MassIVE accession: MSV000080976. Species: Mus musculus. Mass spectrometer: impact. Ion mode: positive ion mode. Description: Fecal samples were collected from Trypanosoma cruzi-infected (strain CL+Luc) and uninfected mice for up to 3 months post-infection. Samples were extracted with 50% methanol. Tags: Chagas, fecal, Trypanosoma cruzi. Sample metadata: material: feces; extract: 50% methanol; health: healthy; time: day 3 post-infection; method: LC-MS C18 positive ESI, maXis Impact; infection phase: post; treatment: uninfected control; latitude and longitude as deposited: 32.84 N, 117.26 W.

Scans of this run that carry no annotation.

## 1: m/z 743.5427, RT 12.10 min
        mz  Intensity
  117.0951       5884
  175.1362       4363
  380.2486       5771
  389.2526       6606
  409.2698       7480
  438.2899      10000
  438.7930       4539
  447.2939       8789
  467.3103       8457
  467.8142       4460
  496.3313       9282
  496.8326       4331
  505.3350       6646
  525.3524       7256
  554.3737       5493
  563.3779       5679
  583.3947       3718
  621.4201       6245
  679.4623       8091
  737.5023       7476
  740.2490       3618
  740.4981       4304

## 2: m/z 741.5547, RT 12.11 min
        mz  Intensity
  117.0951       5220
  175.1365       4639
  186.1275       4336
  380.2480       7974
  389.2515       5771
  409.2693       8091
  409.7703       4614
  438.2903      10000
  438.7913       3987
  447.2945       7778
  467.3109       9844
  467.8135       5273
  496.3321       8853
  496.8327       4614
  505.3349       5889
  525.3540       8413
  554.3734       6211
  563.3776       5493
  583.3954       4756
  621.4199       6064
  679.4611       7261
  737.5038       8032

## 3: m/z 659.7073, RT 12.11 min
        mz  Intensity
   89.0645       3897
   99.0847       3990
  117.0960       4571
  226.9519       5556
  388.2466       4260
  417.2673       3844
  419.2646       3260
  424.2804       3661
  446.2935       4043
  453.2943       4279
  475.3139       5317
  482.3163       3515
  504.3294       5901
  511.3424       6156
  526.3506       3207
  526.8479       3732
  562.3696       4024
  591.3870       4699
  613.4062       4260
  656.1935       5538
  656.4421      10000
  656.6941       7228

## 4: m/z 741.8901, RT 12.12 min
        mz  Intensity
  117.0953       4573
  175.1365       4580
  380.2482       5024
  389.2531       5137
  409.2693       7656
  409.7709       3499
  438.2908       8867
  438.7917       4233
  447.2955       7759
  467.3119      10000
  467.8131       4773
  496.3320       8643
  496.8339       4553
  505.3369       5884
  525.3539       6377
  525.8563       3623
  554.3736       5293
  563.3785       5039
  583.3930       4060
  621.4206       5762
  679.4615       6938
  737.5045       7354

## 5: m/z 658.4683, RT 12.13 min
        mz  Intensity
   87.0482       4604
  216.9251       4236
  226.9558       5728
  410.2582       3752
  417.2669       4932
  424.2755       3811
  446.2893       6343
  453.2914       4004
  475.8155       3713
  497.3185       5049
  511.8436       4121
  526.3416       4641
  533.3507       4526
  540.3630       4409
  562.3696       4546
  598.9030       3906
  620.4234       5532
  655.9370       5840
  656.1940       9360
  656.4423      10000
  656.6902       4893
  656.9438       4353

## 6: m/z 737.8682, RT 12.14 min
        mz  Intensity
   87.0494       3376
   99.0854       3364
  115.0793       3796
  117.0955       7905
  157.1267       4148
  175.1365       8501
  186.1280       4519
  233.1774       4133
  380.2493       5503
  389.2543       6001
  409.2692       7632
  438.2912       6396
  447.2975      10000
  467.3123       7568
  496.3342       5859
  505.3349       7808
  525.3529       6089
  554.3736       4849
  563.3773       7363
  583.3947       3438
  621.4188       7729
  679.4603       7300

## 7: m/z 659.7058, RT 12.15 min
        mz  Intensity
   99.0850       6883
  233.1778       6037
  410.2605       6404
  417.2676       8174
  419.2664       7554
  446.2900       9239
  468.3030       7497
  475.3088       8788
  482.3146       9295
  504.3314       9493
  511.8349       6770
  526.3427       6291
  533.3468       6573
  540.3609       6263
  555.3649       7159
  584.3854       9493
  591.3864       8540
  598.4020       7052
  637.4175       6347
  656.1898       8681
  656.4403      10000
  656.6954       7103

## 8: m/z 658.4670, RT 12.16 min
        mz  Intensity
  117.0936       8965
  352.2116       4023
  417.2649       6113
  419.2594       4089
  453.2926       5010
  463.2926       5034
  468.3036       5303
  468.8069       4336
  475.3044       4089
  497.3213       5034
  497.8238       4900
  504.8243       4336
  511.3362       6294
  526.3366       4180
  540.3672       5347
  555.3621       5508
  569.3774       5439
  591.4022       4810
  655.9417       5552
  656.1963      10000
  656.4401       7549
  656.9445       5508

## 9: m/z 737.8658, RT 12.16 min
        mz  Intensity
  108.0893       2966
  117.0953       8921
  157.1250       4219
  175.1370       7837
  186.1272       4478
  233.1774       4475
  380.2490       5840
  389.2529       6729
  409.2704       5239
  438.2916       8965
  447.2943      10000
  467.3100       7554
  467.8114       3076
  496.3329       5991
  496.8336       3347
  505.3344       8315
  525.3514       5645
  554.3761       3792
  563.3777       6553
  583.3982       2837
  621.4176       5913
  679.4626       5889

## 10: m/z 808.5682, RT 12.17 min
        mz  Intensity
   99.0852       6193
  117.0946      10000
  157.1252       5528
  175.1365       8358
  388.2451       6767
  409.2671       8727
  417.2639       6494
  438.2889       8534
  446.2869       8000
  447.2903       6494
  475.3087       8818
  504.3293       9824
  525.3557       5497
  533.3510       6216
  562.3710       7125
  562.8776       5312
  563.3754       5989
  621.4174       6585
  679.4612       5631
  737.4996       5446
  759.8570       7705
  795.5485       8420

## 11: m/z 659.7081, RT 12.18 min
        mz  Intensity
   87.0470       7681
  117.0967       7766
  361.2233       8776
  388.2405       8212
  405.2485       7558
  417.2687       8575
  424.2718       9268
  438.2917       7481
  439.2787       7927
  453.2948       7681
  460.3019       9877
  482.3143       8167
  482.8179       7766
  489.3205       8329
  497.3200       8452
  511.3333       8374
  512.3345       7358
  526.3362       9793
  547.3671      10000
  555.3647       9223
  620.4162       8575
  656.1841       7111

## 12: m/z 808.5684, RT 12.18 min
        mz  Intensity
   99.0847       7606
  117.0947      10000
  157.1261       8304
  175.1345       8765
  380.2455       6783
  388.2463       6954
  409.2686       7090
  417.2646       7306
  438.2886       7230
  446.2871       9532
  447.2940       7495
  460.3025       6863
  467.3102       7209
  475.3035       9853
  475.8067       7592
  496.3291       7495
  525.3532       7397
  533.3517       8234
  562.3687       7585
  679.4529       7941
  759.5173       8353
  759.8525       8479

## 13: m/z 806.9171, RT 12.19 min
        mz  Intensity
   87.0489       5020
   99.0850       5781
  115.0799       4575
  117.0945      10000
  157.1246       4849
  175.1359       8594
  186.1274       4651
  233.1768       4944
  409.2665       5728
  417.2645       4924
  438.2892       5972
  446.2874       5576
  467.3090       7256
  496.3301       4697
  504.3259       7144
  505.3335       5083
  563.3705       5264
  621.4158       4434
  737.5006       4397
  759.5240       4915
  759.8567       6992
  795.5417       5425

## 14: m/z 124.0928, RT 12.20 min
        mz  Intensity
   79.0572        551
   83.0656       3362
   84.0691        608
  107.0648       1689
  122.1005       1677
  124.0903      10000

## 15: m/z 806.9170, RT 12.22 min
        mz  Intensity
   99.0847       5684
  117.0947      10000
  157.1258       7139
  175.1345       7524
  233.1765       5615
  417.2615       6309
  438.2901       4827
  446.2861       6099
  447.2911       5039
  475.8044       4934
  496.3312       5430
  504.3292       6938
  505.3334       5562
  533.3449       4988
  563.3773       4680
  591.3928       4907
  621.4125       4919
  679.4578       6016
  737.4975       7114
  759.5208       5332
  759.8564       8330
  760.1943       6299

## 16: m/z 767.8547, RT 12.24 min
        mz  Intensity
   90.9838        506
  117.0950        811
  158.9670       1458
  175.1395        528
  226.9542       8872
  294.9418        566
  362.9261       1273
  430.9092        838
  431.2987        479
  744.7326        506
  744.8461       8433
  745.1779      10000
  745.4111        506
  745.5154       7017
  745.8459       3135
  746.1848       1953
  746.5168        718
  751.4980        490
  764.1801        925
  764.5201        816
  764.8489        919
  765.5116        468
